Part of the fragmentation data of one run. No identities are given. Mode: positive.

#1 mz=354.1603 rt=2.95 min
strong (>30%): 130.0692 150.0585 152.0760 163.0954 225.0932 267.1231 281.1414
medium (5-30%): 207.0825 275.1296 293.1360

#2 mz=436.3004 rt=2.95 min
strong (>30%): 136.0786 150.0568 152.0760 188.0784 207.0845 225.1037 249.1214 275.1273 280.1314 293.1408

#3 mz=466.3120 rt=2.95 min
strong (>30%): 44.0514 184.0813 325.2811
medium (5-30%): 62.0618 95.0850 104.1123 125.0065 153.9588 160.0123 172.9330

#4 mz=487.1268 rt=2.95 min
strong (>30%): 184.0756 341.3130 482.3366
medium (5-30%): 104.1080 151.0570 155.0348 185.0417 258.0663 310.3226 339.0760

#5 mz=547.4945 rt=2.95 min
strong (>30%): 67.0587 81.0756 97.1018 121.1060 135.1212 209.1972 219.2156 237.2266 263.0685 265.2635

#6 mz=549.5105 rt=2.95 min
strong (>30%): 57.0766 69.0715 71.0891 81.0730 83.0898 85.1029 95.0891 109.1036 123.1202 547.4976

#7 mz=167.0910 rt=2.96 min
strong (>30%): 67.0588 82.0708 94.0669 110.0659 122.0622 150.0656
medium (5-30%): 42.0342 80.0564 84.9967 95.0495

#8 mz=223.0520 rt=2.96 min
strong (>30%): 54.9312 56.9663 67.9838 73.0266 94.0696 98.9777 99.9799 119.0395 146.0131 149.0275

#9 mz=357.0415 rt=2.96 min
strong (>30%): 56.9727 190.0108 205.9880 273.0150 315.0171
medium (5-30%): 98.9791 147.0440 165.1065 189.0241 195.9201

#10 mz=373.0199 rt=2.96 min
strong (>30%): 81.9041 100.0755 116.0455 136.0639 137.0691 183.0209 197.9930 205.9880 221.1761 331.0094

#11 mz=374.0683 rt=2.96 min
strong (>30%): 315.0271 357.0455
medium (5-30%): 86.0976 147.1531 190.0089 231.0338 273.0243 297.0230 297.9975
weak (<5%): 104.0450

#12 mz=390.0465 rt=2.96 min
strong (>30%): 205.9860 331.0119
medium (5-30%): 136.0672 188.0901 257.1080 315.0246 373.0235
weak (<5%): 85.0291 87.0339 187.9745

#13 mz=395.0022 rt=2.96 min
strong (>30%): 376.9888 395.0066
medium (5-30%): 113.9837 124.1345 132.9330 170.0842 227.2746 227.9828 235.8089 245.0789

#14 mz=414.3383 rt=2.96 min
strong (>30%): 85.0330 414.3427
medium (5-30%): 60.0817 84.0883 95.0906 97.1019 136.0656 145.0552 217.2000 235.2072

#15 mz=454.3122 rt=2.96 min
strong (>30%): 44.0506 313.2859
medium (5-30%): 62.0607 155.0140 282.2880
weak (<5%): 97.1033 104.1124 216.0706 239.2419 393.2488

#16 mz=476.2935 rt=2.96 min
strong (>30%): 313.2884 433.2453
medium (5-30%): 89.0700 164.0157 221.2346 239.2550 263.9493 282.3045 415.2329 476.3004

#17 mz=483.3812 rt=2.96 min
strong (>30%): 44.0506 104.1124 342.3163
medium (5-30%): 62.0619 105.1128 184.0758 216.0685 311.3189 341.3159 483.3809

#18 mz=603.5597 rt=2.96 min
strong (>30%): 342.3215 603.5530
medium (5-30%): 43.9890 69.0657 81.0731 94.0015 135.1164 213.0610 341.3134 483.3716

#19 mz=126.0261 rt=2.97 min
strong (>30%): 54.0350 55.0500 66.0236 81.0453 82.0631 95.0289 109.0421
medium (5-30%): 40.9929 45.9425 49.9767

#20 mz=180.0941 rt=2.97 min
strong (>30%): 45.0363 56.9652 77.0386 94.0669 105.0350 134.0990 137.1135
medium (5-30%): 43.0296 53.0406 57.0671

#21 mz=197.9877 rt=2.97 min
strong (>30%): 74.9315 98.9777
medium (5-30%): 54.9854 115.9577
weak (<5%): 40.0678 94.0369 97.0396 109.9818 116.9891 131.0874

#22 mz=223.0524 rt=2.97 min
strong (>30%): 98.9763 141.0430 149.0292
medium (5-30%): 54.9812 56.9652 58.8948 67.9850 152.0450 165.0469 179.0595

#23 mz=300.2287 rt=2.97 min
strong (>30%): 85.0304 98.9707 136.0656 205.9880
medium (5-30%): 59.0524 89.0620 111.1226 133.0951 141.1098 164.7942

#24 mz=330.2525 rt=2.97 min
strong (>30%): 46.0664 51.0304 57.0087 59.0675 72.0833 85.0304 86.0911 98.9875 108.9936 133.0481

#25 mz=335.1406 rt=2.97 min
strong (>30%): 56.0482 61.0112 84.0483 98.0612 102.0577 104.0550 144.0667 146.0657 162.0884
medium (5-30%): 71.0620

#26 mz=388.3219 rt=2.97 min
strong (>30%): 85.0304 388.3204
medium (5-30%): 60.0828 71.0856 101.0663 102.0577 104.0536 111.0441 129.0599 145.0484

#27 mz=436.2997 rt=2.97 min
strong (>30%): 44.0487 85.0304 129.0599 388.3425
medium (5-30%): 57.0331 103.0482 107.8770 111.0500 123.0938 129.9763

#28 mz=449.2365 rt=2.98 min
strong (>30%): 71.0892 130.0677 159.1886 170.0713 185.2369 202.1535 256.1512 263.1485 275.9861 298.2110

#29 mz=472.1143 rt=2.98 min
strong (>30%): 155.0262 170.0347 369.0793
medium (5-30%): 99.0462 137.1003 146.0453 183.0856 189.0976 201.0361 211.0431

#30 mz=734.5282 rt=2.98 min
strong (>30%): 549.5092
medium (5-30%): 79.0773 167.9902 178.7906 184.0815 217.9774 270.7371 313.2859 320.2267 619.0955

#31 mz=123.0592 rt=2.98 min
strong (>30%): 42.0352 78.0361 80.0527
medium (5-30%): 41.0281 53.0406 79.0424 82.0555 106.0356 123.0596
weak (<5%): 67.0312

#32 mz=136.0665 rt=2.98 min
strong (>30%): 119.0380
medium (5-30%): 65.0146 92.0254 94.0397
weak (<5%): 67.0347 82.0415 109.0539

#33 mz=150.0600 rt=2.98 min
strong (>30%): 65.0384 66.0431 67.0577 70.0691 94.0696 98.9778 122.0607 135.0757
medium (5-30%): 41.0389 44.0487

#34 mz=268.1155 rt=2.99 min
strong (>30%): 136.0657

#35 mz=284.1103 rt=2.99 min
strong (>30%): 136.0657
weak (<5%): 89.0621 148.0632 266.0955

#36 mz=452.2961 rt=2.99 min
strong (>30%): 44.0506 311.2720
medium (5-30%): 62.0619 81.0719 97.1034 155.0175 216.0666 219.2201 237.2334 280.2753

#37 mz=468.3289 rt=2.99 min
strong (>30%): 104.1096 184.0797
medium (5-30%): 86.0977 327.2972 450.3183 468.3260
weak (<5%): 285.2545 311.2670

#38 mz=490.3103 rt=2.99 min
strong (>30%): 104.1110 339.3069 431.2383 490.3085
medium (5-30%): 86.1016 146.9844 265.2617 308.3086 429.1890 447.2696

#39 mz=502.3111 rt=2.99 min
strong (>30%): 459.2645
medium (5-30%): 104.1067 339.2991 441.2475 490.3210
weak (<5%): 46.0388 80.9441 92.9227 145.9979 164.0140

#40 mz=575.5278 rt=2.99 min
strong (>30%): 575.5266
medium (5-30%): 57.0703 67.0565 81.0732 95.0851 121.1031 219.2159 237.2247 265.2594 459.2614

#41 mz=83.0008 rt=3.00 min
strong (>30%): 42.0352
weak (<5%): 56.0514

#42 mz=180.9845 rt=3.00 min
strong (>30%): 98.9778
medium (5-30%): 54.9854 71.9533

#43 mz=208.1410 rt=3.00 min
strong (>30%): 79.0561 98.9778 103.0569 107.0510 131.0521 193.1466
medium (5-30%): 54.9886 58.0684 59.0503 60.0828

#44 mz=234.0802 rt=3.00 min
strong (>30%): 55.0574 69.0716 83.0490 103.0554 111.0456 155.0735 173.0886 191.1653 208.1763 217.1131

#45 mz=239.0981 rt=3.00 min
strong (>30%): 98.9778
medium (5-30%): 127.0799
weak (<5%): 54.9834 57.0735 60.0513 62.9597 86.0951 111.0856 134.0584 179.1367

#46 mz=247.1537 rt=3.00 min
strong (>30%): 118.0679 146.0658
medium (5-30%): 60.0818 98.9778 117.0743 136.0624 144.0853 170.0641 188.0767
weak (<5%): 142.0714

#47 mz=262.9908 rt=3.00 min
strong (>30%): 104.9991 115.0229 199.1060 232.0860 233.0977
medium (5-30%): 72.0272 98.9833 142.0413 147.0696 149.0928

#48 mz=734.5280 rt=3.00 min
strong (>30%): 549.5095
medium (5-30%): 124.0516 184.0778 185.0840 197.8725 256.9684 265.2662 297.8302 324.2659 397.3005

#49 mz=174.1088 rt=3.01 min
strong (>30%): 86.1003 130.0694
medium (5-30%): 69.0704 74.9316 157.0821
weak (<5%): 72.0499 77.0991 103.0583 118.0312 119.0733

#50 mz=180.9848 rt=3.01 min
strong (>30%): 98.9778
medium (5-30%): 54.9855
weak (<5%): 71.9533

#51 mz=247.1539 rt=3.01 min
strong (>30%): 146.0641
medium (5-30%): 60.0818 98.9778 118.0679 136.0657 144.0836 170.0641 188.0767
weak (<5%): 142.0664 143.0800

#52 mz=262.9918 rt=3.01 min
strong (>30%): 43.0185 98.9806 104.9919 115.0245 158.0312 161.1291 195.0674 225.1842 232.0925 245.0966

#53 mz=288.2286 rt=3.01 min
strong (>30%): 85.0304
weak (<5%): 60.0829 127.1163 144.1090

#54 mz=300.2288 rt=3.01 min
strong (>30%): 85.0304
medium (5-30%): 60.0578 69.0716 81.0150 89.0594 95.0879 136.0640 137.0659 214.9649 288.2341

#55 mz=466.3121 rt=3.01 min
strong (>30%): 44.0497 104.1125 184.0873 325.2917 466.3179
medium (5-30%): 62.0619 121.1046 149.1357 223.1369 250.1365

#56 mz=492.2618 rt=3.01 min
strong (>30%): 431.1974
medium (5-30%): 106.8447 150.1311 161.9687 183.9138 184.0702 185.0840 209.0695 393.1878 449.2335

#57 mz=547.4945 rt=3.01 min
strong (>30%): 547.4952
medium (5-30%): 83.0874 95.0865 97.1034 107.0889 109.1009 123.1204 149.1340 431.2091 449.2215

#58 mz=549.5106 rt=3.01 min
strong (>30%): 549.5062
medium (5-30%): 57.0693 71.0869 81.0719 95.0865 97.1034 109.1023 123.1189 489.1609 547.5018

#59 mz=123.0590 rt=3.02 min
strong (>30%): 42.0352 78.0348 80.0514 123.0581
medium (5-30%): 41.0254 53.0417 82.0543 96.0468 106.0342
weak (<5%): 67.0335

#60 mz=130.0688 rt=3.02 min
strong (>30%): 70.0668 77.0399 103.0540 130.0677
medium (5-30%): 41.0389 51.0234 78.0386 80.0552 84.0458 102.0478

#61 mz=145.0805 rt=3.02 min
strong (>30%): 62.9285 91.0573 98.9806 118.0694 145.0790
medium (5-30%): 42.0324 44.0151 54.0340 54.9896 70.0656

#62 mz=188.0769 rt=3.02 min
strong (>30%): 72.0845 91.0599 118.0694 171.0626
medium (5-30%): 84.0819 100.0826 102.9314 117.0743 143.0716 146.0709

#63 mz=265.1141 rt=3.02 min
strong (>30%): 136.0657
medium (5-30%): 82.0314 118.0618 119.0380 148.0701 178.0774 196.9720 217.0966 223.9837
weak (<5%): 56.0514

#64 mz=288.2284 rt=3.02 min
strong (>30%): 85.0304
medium (5-30%): 60.0807
weak (<5%): 57.0703 127.1132

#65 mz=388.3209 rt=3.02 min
strong (>30%): 85.0304
medium (5-30%): 60.0796 111.0456 129.0568 145.0553 388.3261
weak (<5%): 83.0503 103.0383 209.1955 311.2299

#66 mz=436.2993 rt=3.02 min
strong (>30%): 44.0497 85.0330 111.9494 129.0552 136.8405 155.0176 171.1692 210.8902 259.0181 388.3234

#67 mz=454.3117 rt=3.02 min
strong (>30%): 44.0515 313.2861
medium (5-30%): 62.0619 282.2953
weak (<5%): 155.0176 216.0728 239.2443 393.2602

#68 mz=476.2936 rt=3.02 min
strong (>30%): 313.2836 433.2456
medium (5-30%): 89.0634 124.0187 282.2906 312.3292 335.2728 393.2519 415.2331 431.9215

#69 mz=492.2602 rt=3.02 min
strong (>30%): 184.0759 431.1945 433.2514 492.2617
medium (5-30%): 57.0523 77.1114 185.0859 415.2360 449.2156 476.3038

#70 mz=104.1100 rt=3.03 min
strong (>30%): 44.0515 45.0354 58.0684 60.0807
medium (5-30%): 40.0545 43.9024 59.0751 63.0925 68.0001 99.0659

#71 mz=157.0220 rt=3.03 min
strong (>30%): 74.9353 98.9778 130.0694
medium (5-30%): 42.0334 51.9968 54.9865 56.9717 71.9522 78.9063 82.0492

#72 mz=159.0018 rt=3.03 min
strong (>30%): 54.9865 76.9314 98.9764
medium (5-30%): 41.9305 70.0539 71.9522 74.9329 80.0565 82.0327 131.0683

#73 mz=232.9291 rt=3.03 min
strong (>30%): 69.0763 91.0090 98.9778 112.0417 117.0197 151.0521 172.0843 191.9688 215.9511
medium (5-30%): 144.9487

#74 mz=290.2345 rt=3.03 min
strong (>30%): 85.0318 86.0365 98.9778
medium (5-30%): 48.9155 57.0300 59.0363 60.0437 71.0395 87.0327 242.2624

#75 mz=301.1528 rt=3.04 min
strong (>30%): 45.0468 59.0611 60.9301 62.0398 80.9530 84.0639 85.0292 111.1168 121.1094 127.9973

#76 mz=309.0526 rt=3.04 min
strong (>30%): 59.0600
medium (5-30%): 42.0370 70.0610 80.9442 98.9792 100.0770 127.0435 140.1633 155.0702 167.9084

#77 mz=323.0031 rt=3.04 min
strong (>30%): 98.9778 240.9953
medium (5-30%): 59.0611 64.9127 70.0680 73.0783 104.9963 152.1370 161.1060 168.9809

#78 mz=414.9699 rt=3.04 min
strong (>30%): 256.9708
medium (5-30%): 72.0822 86.0991 136.0641 185.1682 240.9931 294.3385 313.9259 321.6547 373.9746

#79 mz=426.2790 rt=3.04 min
strong (>30%): 44.0506 285.2476
medium (5-30%): 62.0608 71.0857 85.0292 95.0920 101.0353 109.1039 155.0089 211.2108

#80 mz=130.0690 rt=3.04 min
strong (>30%): 77.0399 103.0584
medium (5-30%): 45.9368 56.0525 70.0668 71.0526 82.0556 105.0496 112.9927 128.0514

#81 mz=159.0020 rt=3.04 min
strong (>30%): 54.9855 71.9522 76.9265 98.9778
medium (5-30%): 43.0130 70.0704 94.9715 104.0580 130.0726 131.0731

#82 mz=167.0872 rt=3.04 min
strong (>30%): 67.0554 94.0656 113.0047 122.0639 150.0588
medium (5-30%): 53.0397 84.9981 93.0597 121.0769 149.0706

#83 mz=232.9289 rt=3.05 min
strong (>30%): 83.0119 98.9792 132.9705 146.8278 146.9726 149.9917 159.8154 160.0855 161.1845 187.1221

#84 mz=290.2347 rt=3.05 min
strong (>30%): 85.0305 86.0352 87.0340 122.0872 242.2383
medium (5-30%): 60.0851 71.0466 98.9806 106.1356 123.1657

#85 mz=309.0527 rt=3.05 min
strong (>30%): 59.0611
medium (5-30%): 42.0343 57.0364 61.0552 79.9497 103.0641 122.0717 132.9867 136.0608 227.0144

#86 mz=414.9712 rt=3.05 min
strong (>30%): 86.0965 136.0658 187.0241 256.9753 261.7532
medium (5-30%): 59.0600 80.9505 91.1136 98.9820 106.8593

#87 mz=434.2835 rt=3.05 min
strong (>30%): 59.0622 86.0313 106.0473 149.0088 182.0111 204.8543 212.0081 256.9663 278.8679 294.7389

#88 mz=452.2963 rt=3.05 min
strong (>30%): 44.0506 311.2697
medium (5-30%): 62.0619 155.0159
weak (<5%): 135.1182 136.0723 173.0314 216.0729 237.2292 280.2731

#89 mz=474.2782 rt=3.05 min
strong (>30%): 311.2697 431.2239
medium (5-30%): 59.0600 74.0692 88.0319 90.1197 116.0487 156.8850 413.2083 474.2788

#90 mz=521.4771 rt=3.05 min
strong (>30%): 62.9865 79.0537 97.0757 148.8202 156.1571 160.0891 200.0631 219.1537 237.1513 317.8800

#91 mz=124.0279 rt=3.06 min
strong (>30%): 42.0352
weak (<5%): 83.0017

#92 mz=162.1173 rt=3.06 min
strong (>30%): 59.0762 102.0948 103.0427 107.0657 117.0471 134.0813
medium (5-30%): 43.0177 79.0437 80.0565 81.0441

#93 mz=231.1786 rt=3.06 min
strong (>30%): 72.0822 86.0965
medium (5-30%): 55.0553
weak (<5%): 59.0514 69.0740 85.0668 98.9779 102.1246 113.0451 123.0940

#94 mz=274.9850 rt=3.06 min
strong (>30%): 57.0587 69.0717 72.0786 89.0383 98.9779 148.9094 155.0020 176.9298 214.8806 232.0563

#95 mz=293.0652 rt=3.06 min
strong (>30%): 98.9765 130.0518 135.0072 136.0691 182.9965 185.0708 207.1053 210.8863 211.0659 249.1508

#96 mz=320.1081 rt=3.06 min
strong (>30%): 46.0674 174.0460 188.0615 259.0410
medium (5-30%): 89.9917 98.9737 100.0377 143.0700 196.9032 217.9529

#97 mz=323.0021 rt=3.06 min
strong (>30%): 73.0747 98.9779 240.9954 259.0048
medium (5-30%): 59.0482 104.9906 163.0922 173.0703 180.9831 306.2003

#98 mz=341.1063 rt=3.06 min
strong (>30%): 46.0646 59.0633 192.0448 214.9589 264.0708 341.1088
medium (5-30%): 98.9765 124.0846 130.1112 154.9337

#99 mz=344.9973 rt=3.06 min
strong (>30%): 104.9949
medium (5-30%): 59.0644 69.0693 130.9364 180.9850 184.1447 200.9368 209.1388 210.0809 214.9486

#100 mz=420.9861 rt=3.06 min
strong (>30%): 256.9799 376.2802
medium (5-30%): 59.0622 104.0824 104.9992 156.1940 158.9585 180.9812 338.9811 343.3239

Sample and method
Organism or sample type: Homo sapiens
MS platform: ABI Sciex 6600 TripleTOF
Material: breast cancer cells
Genotype: wild type
Strain: MCF-7
Run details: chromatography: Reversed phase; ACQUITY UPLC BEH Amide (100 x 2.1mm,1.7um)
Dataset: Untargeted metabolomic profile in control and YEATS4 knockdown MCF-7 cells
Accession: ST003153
